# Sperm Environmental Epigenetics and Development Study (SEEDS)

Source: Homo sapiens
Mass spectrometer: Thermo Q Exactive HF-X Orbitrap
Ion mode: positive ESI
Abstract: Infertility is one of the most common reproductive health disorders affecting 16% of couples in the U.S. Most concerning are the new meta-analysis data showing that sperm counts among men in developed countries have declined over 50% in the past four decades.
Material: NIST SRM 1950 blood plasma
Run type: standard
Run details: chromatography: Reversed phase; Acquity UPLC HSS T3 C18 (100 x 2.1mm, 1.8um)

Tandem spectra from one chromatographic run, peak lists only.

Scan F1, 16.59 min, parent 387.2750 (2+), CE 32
major [> 25 %]: 57.0701, 71.0856, 81.0701, 85.1012, 95.0856, 97.1014, 109.1013, 208.9943, 241.0217, 242.0200, 254.1446, 254.6450, 433.2480, 434.2463

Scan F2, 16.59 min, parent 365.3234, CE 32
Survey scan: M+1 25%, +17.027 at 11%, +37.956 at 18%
major [> 25 %]: 365.3275 | minor [≤ 25 %]: 63.0421, 81.0524, 99.0628, 138.0559, 168.0670, 202.8735, 218.8677, 219.8729, 220.8840, 291.2902, 318.9188, 336.9302, 337.9319

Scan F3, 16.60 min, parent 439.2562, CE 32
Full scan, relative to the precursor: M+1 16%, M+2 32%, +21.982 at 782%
major [> 25 %]: 80.9480

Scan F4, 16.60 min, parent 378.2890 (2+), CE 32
major [> 25 %]: 112.0283, 223.0495, 245.1588, 314.1660, 332.1767, 350.1844 | minor [≤ 25 %]: 100.0763, 131.0018, 186.0097, 340.3979, 346.1952, 349.4107, 349.9106, 350.4027

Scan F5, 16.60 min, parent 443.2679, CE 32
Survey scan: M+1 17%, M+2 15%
major [> 25 %]: 323.2259, 341.2358 | minor [≤ 25 %]: 80.9475, 355.2456, 359.2463, 397.2640

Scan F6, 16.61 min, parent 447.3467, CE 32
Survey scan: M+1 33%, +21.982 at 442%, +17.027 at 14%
major [> 25 %]: 447.3501 | minor [≤ 25 %]: 69.0699, 81.0699, 93.0701, 95.0857, 109.1016, 119.0854, 133.1012, 161.1301, 249.1848, 387.3272, 393.3142, 411.3251, 429.3362

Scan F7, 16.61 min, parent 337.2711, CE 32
major [> 25 %]: 218.8674, 337.2724 | minor [≤ 25 %]: 189.0074, 201.8675, 202.8741, 219.8716, 220.8835, 230.8706, 242.9075, 258.8652, 290.9641, 308.9035, 308.9770, 322.9244

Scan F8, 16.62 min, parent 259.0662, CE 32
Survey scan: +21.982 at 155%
major [> 25 %]: 185.0302, 215.0399, 245.0504 | minor [≤ 25 %]: 80.9480, 82.9443, 147.1171, 167.0191, 170.1172, 197.0310, 201.0247, 215.0871, 218.8694, 219.8757, 227.0483

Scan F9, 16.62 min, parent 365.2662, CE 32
major [> 25 %]: 218.8682, 336.9317 | minor [≤ 25 %]: 80.9478, 138.0545, 168.0627, 191.0026, 200.8595, 202.8720, 203.8742, 219.8688, 220.8832, 227.0386, 318.9206, 337.9314

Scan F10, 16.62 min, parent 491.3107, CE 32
major [> 25 %]: 122.8310, 122.8542, 211.1309, 239.1616, 268.1395, 349.2357

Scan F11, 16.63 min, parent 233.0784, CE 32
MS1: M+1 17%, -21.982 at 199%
major [> 25 %]: 67.0544, 80.9478, 95.0854, 104.9633, 106.9593, 121.1010, 124.9697, 143.0692, 144.0742, 144.1014, 157.0185, 173.0471, 201.0108, 219.0255

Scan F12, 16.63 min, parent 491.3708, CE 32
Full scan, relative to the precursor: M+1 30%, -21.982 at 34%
major [> 25 %]: 491.3712 | minor [≤ 25 %]: 122.8319, 211.1306, 211.1723, 239.1633, 303.2310, 349.2390

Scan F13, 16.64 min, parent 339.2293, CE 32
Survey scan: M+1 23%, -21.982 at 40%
major [> 25 %]: 131.0004, 170.9938, 174.9904, 185.0118, 189.0058, 199.0273, 203.0217, 339.2250 | minor [≤ 25 %]: 143.0005, 167.0367, 202.8738, 220.8847, 310.9323, 337.1660

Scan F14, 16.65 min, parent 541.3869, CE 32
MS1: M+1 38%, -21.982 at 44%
major [> 25 %]: 541.3865 | minor [≤ 25 %]: 80.9485, 117.0924, 259.1405, 262.8939, 319.2341, 335.1664, 337.1892, 363.1625, 495.1154, 523.3737

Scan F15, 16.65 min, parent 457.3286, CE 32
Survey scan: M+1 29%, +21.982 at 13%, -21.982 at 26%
major [> 25 %]: 457.3339 | minor [≤ 25 %]: 80.9480, 82.9452, 99.0803, 170.9951, 187.0075, 189.0075, 191.0025, 205.0136, 302.7832, 339.1800, 340.1839, 341.1804, 439.3585

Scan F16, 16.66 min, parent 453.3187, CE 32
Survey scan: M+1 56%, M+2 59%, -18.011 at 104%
major [> 25 %]: 185.9493, 186.9474, 453.3255 | minor [≤ 25 %]: 80.9480, 99.0809, 166.9853, 167.9836, 168.9808, 187.9483, 327.2317, 337.1867, 341.3061, 421.1685, 439.1861

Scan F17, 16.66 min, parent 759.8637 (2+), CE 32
major [> 25 %]: 439.9157, 598.8914, 599.8903 | minor [≤ 25 %]: 184.0739, 405.8727, 435.9210, 440.9169, 453.9294, 584.9008, 596.9001, 600.8878, 612.9061, 757.8714, 920.8446

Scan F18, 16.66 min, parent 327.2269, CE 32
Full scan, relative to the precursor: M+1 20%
major [> 25 %]: 105.0337, 137.0235, 215.0705 | minor [≤ 25 %]: 98.9840, 249.1489

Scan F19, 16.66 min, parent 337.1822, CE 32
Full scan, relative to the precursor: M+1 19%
major [> 25 %]: 335.1660, 337.1815 | minor [≤ 25 %]: 70.9580, 72.9373, 170.9961, 185.0125, 189.0043, 202.8735, 218.8667, 237.0592, 257.0836, 305.2307, 323.2432, 333.1517

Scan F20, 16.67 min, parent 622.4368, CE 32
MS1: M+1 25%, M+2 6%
major [> 25 %]: 340.1802 | minor [≤ 25 %]: 57.0701, 80.9472, 158.0881, 173.1704, 184.0719, 186.0063, 190.0028, 220.1713, 337.1794, 338.1816, 358.1927, 372.2030

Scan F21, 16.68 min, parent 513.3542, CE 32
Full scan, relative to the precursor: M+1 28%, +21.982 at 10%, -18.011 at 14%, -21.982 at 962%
major [> 25 %]: 513.3516 | minor [≤ 25 %]: 57.0356, 62.9816, 69.0705, 80.9477, 81.0701, 95.0850, 149.1340, 233.1106, 245.1522, 263.1602, 273.1831, 341.3097, 495.4197

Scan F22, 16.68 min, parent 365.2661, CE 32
major [> 25 %]: 99.0629 | minor [≤ 25 %]: 63.0419, 81.0524, 138.0554, 218.8675, 291.2870, 336.9308, 347.3125

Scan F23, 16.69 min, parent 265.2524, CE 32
major [> 25 %]: 67.0545, 69.0699, 81.0699, 83.0854, 95.0854, 97.1013, 107.0853, 109.1012, 121.1012, 135.1172, 137.1333, 146.9734, 149.1332, 247.2425

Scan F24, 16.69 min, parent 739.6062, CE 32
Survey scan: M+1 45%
major [> 25 %]: 381.2975

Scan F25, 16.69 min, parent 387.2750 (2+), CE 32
major [> 25 %]: 57.0701, 71.0856, 81.0699, 85.1013, 95.0855, 97.1010, 109.1011, 241.0212, 254.1446, 341.3049, 415.2369, 433.2449, 434.2417, 489.2754

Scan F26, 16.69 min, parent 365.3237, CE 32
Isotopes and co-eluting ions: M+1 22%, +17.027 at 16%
major [> 25 %]: 365.3238 | minor [≤ 25 %]: 63.0418, 81.0525, 99.0628, 202.8739, 218.8682, 291.2869, 318.9238, 336.9329, 347.3127

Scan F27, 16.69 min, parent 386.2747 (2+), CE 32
major [> 25 %]: 57.0702, 71.0857, 81.0701, 85.1013, 95.0855, 164.9844, 339.1981, 341.3059, 357.2088, 431.2456 | minor [≤ 25 %]: 109.1012, 239.0215, 413.2372, 487.2717

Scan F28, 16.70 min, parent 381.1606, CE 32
major [> 25 %]: 66.9625, 100.9331, 212.0457, 318.2124

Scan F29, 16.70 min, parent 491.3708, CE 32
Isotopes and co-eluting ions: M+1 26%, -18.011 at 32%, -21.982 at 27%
major [> 25 %]: 491.3721 | minor [≤ 25 %]: 122.8331, 192.9806, 211.1303, 211.1718, 239.1604, 267.1932, 275.2024, 303.2296, 323.2559, 341.3061, 357.2122, 413.2342, 435.2463

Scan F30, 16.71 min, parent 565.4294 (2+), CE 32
major [> 25 %]: 95.0854, 339.1969, 341.3048, 357.2097, 413.2349, 431.2450 | minor [≤ 25 %]: 81.0703, 85.1014, 97.1012, 109.1009, 267.2693, 342.3096, 487.2735, 505.2810

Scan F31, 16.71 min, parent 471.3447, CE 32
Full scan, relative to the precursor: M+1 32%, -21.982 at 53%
major [> 25 %]: 471.3515 | minor [≤ 25 %]: 97.0260, 192.1122, 443.9134

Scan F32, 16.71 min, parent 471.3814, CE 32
major [> 25 %]: 97.0256, 302.2196, 427.3568

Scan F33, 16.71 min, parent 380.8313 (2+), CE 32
major [> 25 %]: 66.0033, 86.3315, 166.5623, 172.4732, 408.8612

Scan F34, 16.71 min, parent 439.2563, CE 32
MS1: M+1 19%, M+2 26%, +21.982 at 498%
major [> 25 %]: 80.9480

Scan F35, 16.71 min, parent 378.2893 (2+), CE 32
major [> 25 %]: 245.1597, 378.2863 | minor [≤ 25 %]: 57.0699, 112.0284, 131.0018, 149.0110, 223.0486, 323.2236, 332.1790, 341.2337, 343.3071, 349.9049, 350.1623, 415.2643

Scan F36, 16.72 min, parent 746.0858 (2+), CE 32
major [> 25 %]: 387.1960 | minor [≤ 25 %]: 184.0729, 302.7774, 327.2276, 341.3069, 385.1845, 388.1985, 600.8746, 673.4755

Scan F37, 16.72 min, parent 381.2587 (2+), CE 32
major [> 25 %]: 56.3293, 56.4575, 65.9481, 77.6550, 94.2964, 100.9505, 113.9688, 444.9660

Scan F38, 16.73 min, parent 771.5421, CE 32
major [> 25 %]: 80.9479, 113.9533, 191.8096, 251.7529, 295.1313, 302.7773, 357.2066, 405.8914, 413.2530, 638.3974

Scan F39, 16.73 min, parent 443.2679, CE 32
major [> 25 %]: 80.9480, 323.2240, 341.2380 | minor [≤ 25 %]: 81.0695, 82.9456, 327.2230, 341.3259, 397.2656

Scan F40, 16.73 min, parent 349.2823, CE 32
major [> 25 %]: 349.2801 | minor [≤ 25 %]: 139.0152, 272.9814, 302.9446, 320.9531

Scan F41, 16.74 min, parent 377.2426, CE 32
major [> 25 %]: 67.0541, 81.0699, 95.0854, 109.1005, 123.1163, 202.8748, 218.8663, 278.9423, 296.9526, 310.9731, 316.9625, 331.1771, 349.1864, 349.4095

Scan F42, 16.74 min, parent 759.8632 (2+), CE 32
major [> 25 %]: 299.0623, 439.9162, 598.8917, 599.8921 | minor [≤ 25 %]: 149.0448, 167.0552, 239.0949, 300.0614, 359.0287, 360.0282, 435.9227, 453.9226, 596.8923, 757.8715

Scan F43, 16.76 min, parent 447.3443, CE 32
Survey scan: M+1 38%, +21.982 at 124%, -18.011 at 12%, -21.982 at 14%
major [> 25 %]: 447.3506 | minor [≤ 25 %]: 69.0702, 80.9482, 91.0561, 107.0858, 361.0264, 401.3497, 411.3340, 415.2300, 415.3610, 429.3583

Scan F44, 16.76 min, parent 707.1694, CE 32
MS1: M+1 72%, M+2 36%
major [> 25 %]: 403.1871, 707.1710 | minor [≤ 25 %]: 80.9483, 86.0970, 184.0735, 373.1410, 383.6826, 388.1583, 492.2154, 524.2415

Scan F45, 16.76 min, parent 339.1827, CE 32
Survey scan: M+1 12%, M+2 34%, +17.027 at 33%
major [> 25 %]: 131.0003, 153.0218, 174.9892, 185.0122, 189.0061, 199.0269, 202.8732, 217.0374, 218.8676, 220.8849, 304.9417, 310.9310, 322.9519, 328.9426

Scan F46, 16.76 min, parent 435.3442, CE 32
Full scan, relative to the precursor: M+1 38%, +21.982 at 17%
major [> 25 %]: 435.3461 | minor [≤ 25 %]: 67.0543, 69.0696, 80.9475, 81.0699, 95.0863, 136.9849, 399.3234, 417.3458

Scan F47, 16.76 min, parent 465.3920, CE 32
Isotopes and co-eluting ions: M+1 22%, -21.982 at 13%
major [> 25 %]: 57.0704, 65.0386, 80.9479, 81.0700, 85.1011, 95.0859, 405.3685, 415.3583, 440.3807

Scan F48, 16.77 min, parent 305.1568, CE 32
major [> 25 %]: 218.8683, 220.8839, 305.1585 | minor [≤ 25 %]: 51.9403, 67.9351, 201.8653, 202.8735, 203.8798, 216.8906, 219.8757, 221.8841, 234.8993, 242.9057, 290.9637

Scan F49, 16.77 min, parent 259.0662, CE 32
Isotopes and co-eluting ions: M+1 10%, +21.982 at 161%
major [> 25 %]: 185.0298, 215.0402, 245.0509 | minor [≤ 25 %]: 80.9480, 82.9451, 167.0200, 183.0158, 197.0307, 201.0255, 201.8644, 213.0250, 218.8686, 219.8755, 227.0500

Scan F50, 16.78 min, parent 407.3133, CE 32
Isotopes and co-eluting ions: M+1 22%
major [> 25 %]: 407.3139 | minor [≤ 25 %]: 375.1816, 389.3406

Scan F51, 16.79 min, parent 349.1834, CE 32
major [> 25 %]: 349.1828 | minor [≤ 25 %]: 80.9480, 139.0163, 200.8790, 215.0258, 216.8741, 218.8901, 255.1113, 272.9817, 283.1076, 301.1155, 302.9464, 316.1427, 320.9428

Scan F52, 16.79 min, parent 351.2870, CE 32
major [> 25 %]: 202.8735, 218.8675, 220.8836, 304.9424, 322.9563, 351.2892 | minor [≤ 25 %]: 67.9347, 80.9477, 201.8628, 203.8763, 219.8729, 258.8628, 274.9786, 323.9490

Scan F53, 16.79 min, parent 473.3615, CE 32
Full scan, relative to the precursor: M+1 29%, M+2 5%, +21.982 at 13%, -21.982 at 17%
major [> 25 %]: 59.0490, 80.9477, 100.0040, 181.9678, 216.8536, 295.2841, 473.3643

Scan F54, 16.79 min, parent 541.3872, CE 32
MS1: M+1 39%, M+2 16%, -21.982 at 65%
major [> 25 %]: 541.3867 | minor [≤ 25 %]: 80.9481, 81.0693, 175.1083, 195.0991, 247.1286, 302.8222, 319.2287

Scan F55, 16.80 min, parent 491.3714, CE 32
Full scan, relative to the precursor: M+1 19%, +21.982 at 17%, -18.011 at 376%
major [> 25 %]: 491.3782 | minor [≤ 25 %]: 80.9484, 82.9455, 197.8761, 209.1072, 211.1285, 215.7612, 239.1633, 302.8081

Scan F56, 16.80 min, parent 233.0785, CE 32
major [> 25 %]: 233.0749 | minor [≤ 25 %]: 80.9485, 104.9644, 106.9596, 107.0864, 121.1018, 124.9706, 135.1180, 143.0701, 144.0773, 144.1046, 175.0289, 201.0119, 201.0764

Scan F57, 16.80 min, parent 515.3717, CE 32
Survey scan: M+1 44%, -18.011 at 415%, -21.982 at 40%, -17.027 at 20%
major [> 25 %]: 515.3740 | minor [≤ 25 %]: 80.9482, 152.8560, 237.1493, 247.1702, 291.1937, 313.1606, 340.7997, 399.2488

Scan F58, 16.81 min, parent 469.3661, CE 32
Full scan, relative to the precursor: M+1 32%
major [> 25 %]: 469.3625 | minor [≤ 25 %]: 80.9479, 186.0670, 187.0708, 201.2077, 203.8801, 306.2881, 329.1736, 353.2520

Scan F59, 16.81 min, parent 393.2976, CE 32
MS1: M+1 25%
major [> 25 %]: 393.3029 | minor [≤ 25 %]: 58.9228, 80.9485, 100.9452, 109.1014, 149.0607, 163.1706, 191.0035, 266.9865, 321.2112, 339.2202, 347.1942, 361.1978

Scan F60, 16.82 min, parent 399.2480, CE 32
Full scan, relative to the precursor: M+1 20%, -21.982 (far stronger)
major [> 25 %]: 327.2267, 399.2454 | minor [≤ 25 %]: 80.9474, 88.0753, 116.0698, 116.9910, 232.0582, 247.0790, 282.2765, 284.2918, 363.2004

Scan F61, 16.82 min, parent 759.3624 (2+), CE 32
major [> 25 %]: 299.0616, 439.9172, 598.8913, 599.8951 | minor [≤ 25 %]: 184.0731, 239.0945, 300.0599, 359.0287, 405.8750, 435.9217, 453.9238, 596.8967, 597.9030, 600.8918

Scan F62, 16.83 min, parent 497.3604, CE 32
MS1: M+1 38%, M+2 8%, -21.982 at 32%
major [> 25 %]: 497.3560 | minor [≤ 25 %]: 80.9478, 104.1068, 163.0006, 181.0105, 184.0733, 199.0213, 246.1593, 247.1648, 273.1821, 274.1903, 302.7871, 454.9050, 465.3219

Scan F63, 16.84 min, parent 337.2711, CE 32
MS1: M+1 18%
major [> 25 %]: 337.2723 | minor [≤ 25 %]: 189.0060, 201.8647, 202.8735, 218.8683, 219.8753, 220.8830, 234.8989, 258.8635, 272.9519, 290.9633, 308.8979, 308.9775, 335.1586

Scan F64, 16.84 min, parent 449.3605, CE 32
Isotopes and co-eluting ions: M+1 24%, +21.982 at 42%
major [> 25 %]: 449.3605 | minor [≤ 25 %]: 371.2034, 413.3416, 431.3508

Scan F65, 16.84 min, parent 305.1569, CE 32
major [> 25 %]: 220.8841, 305.1586 | minor [≤ 25 %]: 51.9405, 67.9349, 201.8656, 202.8734, 203.8797, 216.8903, 218.8683, 219.8745, 221.8846, 234.8992, 242.9059, 290.9632

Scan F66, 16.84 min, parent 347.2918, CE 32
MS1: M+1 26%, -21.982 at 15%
major [> 25 %]: 255.1129, 315.1324, 347.2968 | minor [≤ 25 %]: 241.0961, 254.1053, 256.1202, 271.1428, 283.1073, 284.1142, 297.1247, 298.9498, 299.1013, 300.1082, 316.1375

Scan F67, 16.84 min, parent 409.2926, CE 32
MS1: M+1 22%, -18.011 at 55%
major [> 25 %]: 80.9478, 81.0697, 109.1016, 360.9342, 391.3586

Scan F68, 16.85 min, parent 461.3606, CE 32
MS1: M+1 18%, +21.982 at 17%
major [> 25 %]: 461.3658 | minor [≤ 25 %]: 80.9477, 136.9127, 166.9876, 194.9817, 341.3116, 344.1761, 403.1886, 443.3597

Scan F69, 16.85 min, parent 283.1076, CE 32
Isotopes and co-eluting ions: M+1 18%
major [> 25 %]: 241.0970, 283.1050 | minor [≤ 25 %]: 198.0796, 212.0953, 213.1010, 226.0739, 227.1182, 229.0972, 240.0891, 255.1120, 265.1947

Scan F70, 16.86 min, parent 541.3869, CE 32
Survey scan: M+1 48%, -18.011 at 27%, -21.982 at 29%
major [> 25 %]: 541.3856 | minor [≤ 25 %]: 80.9477, 95.0858, 214.9996, 263.1635, 319.2248, 319.7844, 413.2672

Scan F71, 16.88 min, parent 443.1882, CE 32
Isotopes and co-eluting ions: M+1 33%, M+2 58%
major [> 25 %]: 178.9799, 443.1906 | minor [≤ 25 %]: 57.0793, 72.9373, 79.0209, 80.9483, 91.0548, 95.0859, 121.1007

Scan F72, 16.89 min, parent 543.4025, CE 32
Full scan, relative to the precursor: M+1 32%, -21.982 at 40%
major [> 25 %]: 543.4021 | minor [≤ 25 %]: 135.8407, 135.8601, 139.0370, 188.2012, 195.1007, 245.1504, 263.1618, 304.9540, 319.2256, 321.2410, 413.2630

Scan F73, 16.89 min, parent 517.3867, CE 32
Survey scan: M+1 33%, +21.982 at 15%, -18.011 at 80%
major [> 25 %]: 517.3912 | minor [≤ 25 %]: 149.0229, 219.1336, 235.9786, 237.1458, 242.9165, 245.1525, 247.1681, 260.9273, 265.1754, 278.9382, 293.2080, 303.2288, 321.2378

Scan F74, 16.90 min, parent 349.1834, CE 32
major [> 25 %]: 349.1828 | minor [≤ 25 %]: 80.9482, 104.9979, 139.0149, 196.9757, 200.8784, 216.8742, 218.8918, 255.1107, 272.9809, 283.1065, 302.9468, 316.1378, 320.9556

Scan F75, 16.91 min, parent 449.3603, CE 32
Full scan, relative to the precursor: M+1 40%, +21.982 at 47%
major [> 25 %]: 449.3594 | minor [≤ 25 %]: 80.9478, 95.0849, 118.9291, 241.0826, 302.7652, 371.1891, 413.3538

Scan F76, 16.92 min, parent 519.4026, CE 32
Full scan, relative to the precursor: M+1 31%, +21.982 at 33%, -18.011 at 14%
major [> 25 %]: 239.1617, 519.4066 | minor [≤ 25 %]: 303.2287

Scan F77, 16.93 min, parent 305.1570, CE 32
major [> 25 %]: 218.8682, 220.8839, 305.1581 | minor [≤ 25 %]: 51.9403, 67.9351, 84.9376, 201.8655, 202.8737, 203.8800, 216.8866, 219.8752, 234.8984, 242.9050, 290.9623

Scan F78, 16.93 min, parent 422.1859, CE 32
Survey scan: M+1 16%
major [> 25 %]: 80.9482, 89.9665, 109.1037, 149.0245, 155.9630, 179.9321, 279.9836, 302.8016, 403.3559

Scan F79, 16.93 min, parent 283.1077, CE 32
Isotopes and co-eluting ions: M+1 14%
major [> 25 %]: 241.0970, 283.1042 | minor [≤ 25 %]: 198.0778, 212.0969, 213.1031, 226.0735, 227.1204, 229.0951, 240.0891, 255.1138

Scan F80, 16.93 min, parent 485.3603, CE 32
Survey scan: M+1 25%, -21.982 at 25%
major [> 25 %]: 485.3671 | minor [≤ 25 %]: 53.9262, 70.0960, 80.9486, 95.0873, 258.9305, 269.9680, 313.9590, 467.3818

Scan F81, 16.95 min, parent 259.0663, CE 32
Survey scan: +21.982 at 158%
major [> 25 %]: 185.0297, 215.0402, 245.0510 | minor [≤ 25 %]: 80.9479, 167.0187, 183.0156, 197.0293, 201.0262, 201.8674, 218.8711, 219.8783, 227.0478, 231.0357

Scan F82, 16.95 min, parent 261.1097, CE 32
major [> 25 %]: 202.8684, 217.0392, 220.8776, 247.0484 | minor [≤ 25 %]: 62.9818, 218.8674, 219.8755

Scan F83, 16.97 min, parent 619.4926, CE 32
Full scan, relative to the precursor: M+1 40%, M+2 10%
major [> 25 %]: 339.2504, 340.2538 | minor [≤ 25 %]: 68.9386, 337.2342, 338.2375, 619.4901

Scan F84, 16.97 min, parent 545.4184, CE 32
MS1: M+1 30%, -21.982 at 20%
major [> 25 %]: 545.4179 | minor [≤ 25 %]: 50.0479, 80.9476, 81.0691, 82.9440, 104.1077, 206.8969, 237.9042, 247.1681, 265.1797, 321.2415, 445.3279, 527.4102

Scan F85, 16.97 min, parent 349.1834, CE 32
major [> 25 %]: 349.1830 | minor [≤ 25 %]: 80.9480, 95.0851, 139.0152, 196.9738, 200.8770, 216.8740, 218.8878, 255.1167, 272.9822, 283.1114, 302.9436, 316.1397, 320.9556

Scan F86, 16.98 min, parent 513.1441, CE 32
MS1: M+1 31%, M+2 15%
major [> 25 %]: 513.1422 | minor [≤ 25 %]: 80.9482, 270.2890, 285.2841

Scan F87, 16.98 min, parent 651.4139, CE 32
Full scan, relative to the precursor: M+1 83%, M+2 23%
major [> 25 %]: 353.1773, 371.1855, 389.2001, 651.4156 | minor [≤ 25 %]: 174.9907, 185.0118, 189.0060, 199.0274, 333.1533, 335.1649, 351.1646, 369.1709, 403.2149, 633.4119

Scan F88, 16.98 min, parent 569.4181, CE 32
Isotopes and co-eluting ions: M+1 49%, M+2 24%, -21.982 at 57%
major [> 25 %]: 569.4166 | minor [≤ 25 %]: 54.8977, 76.0293, 278.8935, 302.1086, 417.1645, 551.4067

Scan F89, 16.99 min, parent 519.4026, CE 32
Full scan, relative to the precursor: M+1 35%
major [> 25 %]: 239.1618, 519.4092 | minor [≤ 25 %]: 303.2294

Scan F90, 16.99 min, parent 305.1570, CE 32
major [> 25 %]: 218.8681, 220.8838, 305.1579 | minor [≤ 25 %]: 51.9402, 67.9350, 201.8659, 202.8732, 203.8791, 216.8902, 219.8739, 221.8858, 234.8990, 242.9069, 290.9624

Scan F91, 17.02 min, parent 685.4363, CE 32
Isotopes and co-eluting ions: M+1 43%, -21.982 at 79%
major [> 25 %]: 685.4349 | minor [≤ 25 %]: 184.0741, 317.2093, 666.7526
